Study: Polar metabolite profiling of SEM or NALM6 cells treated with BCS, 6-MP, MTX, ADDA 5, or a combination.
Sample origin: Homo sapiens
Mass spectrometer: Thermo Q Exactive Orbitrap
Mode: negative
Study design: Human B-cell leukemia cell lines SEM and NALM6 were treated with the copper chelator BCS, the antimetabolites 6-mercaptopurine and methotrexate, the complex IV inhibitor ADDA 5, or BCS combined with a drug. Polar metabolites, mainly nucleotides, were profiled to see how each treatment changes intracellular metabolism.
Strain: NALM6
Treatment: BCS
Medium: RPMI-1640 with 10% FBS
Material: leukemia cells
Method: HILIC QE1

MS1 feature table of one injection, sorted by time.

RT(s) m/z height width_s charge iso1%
405 247.064 5.0e5 4 - -
405 177.031 5.0e5 10 - -
405 352.058 4.8e5 4 - -
405 328.014 4.8e5 4 - -
405 353.009 4.8e5 5 - -
405 367.070 4.8e5 10 - -
405 303.975 4.6e5 6 - -
405 325.059 4.3e5 5 - -
405 586.993 4.3e5 5 - -
405 517.052 4.2e5 5 - -
405 287.040 4.1e5 5 - -
405 226.047 4.1e5 7 - -
405 244.047 4.0e5 5 - -
407 117.019 3.3e6 22 - -
407 138.002 2.1e6 11 - -
407 165.049 1.0e6 10 - -
407 103.000 9.8e5 14 - -
407 343.035 8.9e5 6 - -
407 391.002 8.1e5 5 - -
407 183.013 6.8e5 48 - -
407 212.075 6.3e5 24 - -
407 377.035 5.7e5 6 - -
407 155.018 5.1e5 13 - -
407 183.030 4.1e5 10 - -
408 446.991 5.4e5 7 1 45
408 291.975 4.9e5 6 - -
409 349.039 6.2e6 6 1 11
409 335.018 3.8e6 6 - -
409 363.038 3.2e6 3 1 12
409 431.077 2.2e6 6 - -
409 341.975 2.1e6 3 - -
409 357.058 1.6e6 6 - -
409 320.063 1.5e6 6 - -
409 515.035 1.4e6 3 - -
409 273.073 1.4e6 6 - -
409 351.055 1.3e6 6 - -
409 328.061 1.2e6 8 - -
409 397.964 1.1e6 6 - -
409 307.067 1.0e6 4 - -
409 283.265 1.0e6 3 1 26
